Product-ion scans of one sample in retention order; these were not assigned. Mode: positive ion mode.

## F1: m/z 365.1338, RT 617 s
111.1179:973|125.0983:854|159.1242:1000|171.0894:693|182.8963:613
183.1870:653|191.8703:813|204.1348:760|209.0694:933|217.1190:333
241.2003:626|306.3668:360|323.1247:680|363.2563:600

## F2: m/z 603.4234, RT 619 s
237.1427:202|261.1431:183|389.2648:240|433.2895:716|434.2903:251
490.3074:113|491.3197:108|493.2715:133|545.3759:120|600.4139:108
600.4430:139|601.4688:105|601.5825:101|603.4230:1000

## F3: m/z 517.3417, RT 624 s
120.0822:147|251.0459:385|251.0945:155|252.0503:187|260.1640:144
290.0582:124|298.1857:124|307.1091:887|363.1703:1000|364.1775:149
419.2402:124|476.3119:125|514.4415:146|515.3522:784

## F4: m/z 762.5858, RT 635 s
63.0034:120|87.0415:140|167.9856:124|180.9574:142|185.1206:170
261.1643:132|291.1492:122|300.0662:124|306.1331:188|355.0579:120
527.1327:146|606.4650:292|759.5651:160|762.5852:1000

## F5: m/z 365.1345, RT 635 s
100.0800:716|125.8484:477|147.1677:443|158.0124:830|166.1535:727
180.1160:852|184.1644:636|188.0615:545|215.0409:534|242.8574:466
309.1666:580|325.2788:489|352.4220:1000|363.3731:580

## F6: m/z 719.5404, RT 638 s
157.1247:170|164.0087:209|190.9026:183|261.1686:177|286.1773:230
286.2108:191|363.1889:183|388.1924:162|439.2075:243|577.5204:1000
578.5193:193|579.5455:206|717.4158:196|719.5382:598

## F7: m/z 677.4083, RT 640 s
86.0985:149|89.0638:161|119.0891:118|132.1034:110|158.1255:114
211.0867:112|211.2426:114|260.1687:135|261.1813:114|441.1508:112
487.3224:118|496.2628:133|562.4919:139|677.4077:1000

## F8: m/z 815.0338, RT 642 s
87.0445:579|175.1351:425|200.1208:310|203.1274:254|211.1726:244
229.1385:1000|273.1819:279|288.1885:324|475.2864:251|550.4052:268
600.2939:268|812.0584:247|812.5627:366|815.0336:969

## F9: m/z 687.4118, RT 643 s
103.0651:88|104.0097:83|117.0839:83|142.0852:77|153.1333:81
167.0643:78|200.1267:81|215.1486:92|286.1808:86|287.1973:81
290.0070:78|549.4776:117|685.4302:427|687.4119:1000

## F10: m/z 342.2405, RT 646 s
88.0779:153|135.1376:171|147.0670:155|174.0564:150|175.0633:265
176.0657:253|177.0723:169|186.0546:155|188.0728:162|214.0809:153
273.0986:153|340.3539:289|340.3928:1000|342.2433:530

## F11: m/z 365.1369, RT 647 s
131.8600:779|149.1354:1000|151.0741:588|158.9666:544|183.1872:662
187.0740:912|224.8469:721|226.9473:559|241.2502:779|277.1312:824
303.0847:721|340.2854:618|363.1702:588

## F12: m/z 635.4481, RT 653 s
151.0763:119|191.1798:109|237.1453:112|291.2280:112|310.3255:117
323.1891:110|343.1291:119|372.1573:109|469.0519:109|470.3832:123
632.3672:116|633.4293:355|633.6058:119|635.4476:1000

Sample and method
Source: Pseudomonas aeruginosa
Instrument: maXis
Preparation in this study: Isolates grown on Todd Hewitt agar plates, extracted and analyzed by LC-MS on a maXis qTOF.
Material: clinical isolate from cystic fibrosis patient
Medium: Todd Hewitt agar
Study: CF Strains Todd Hewitt Agar
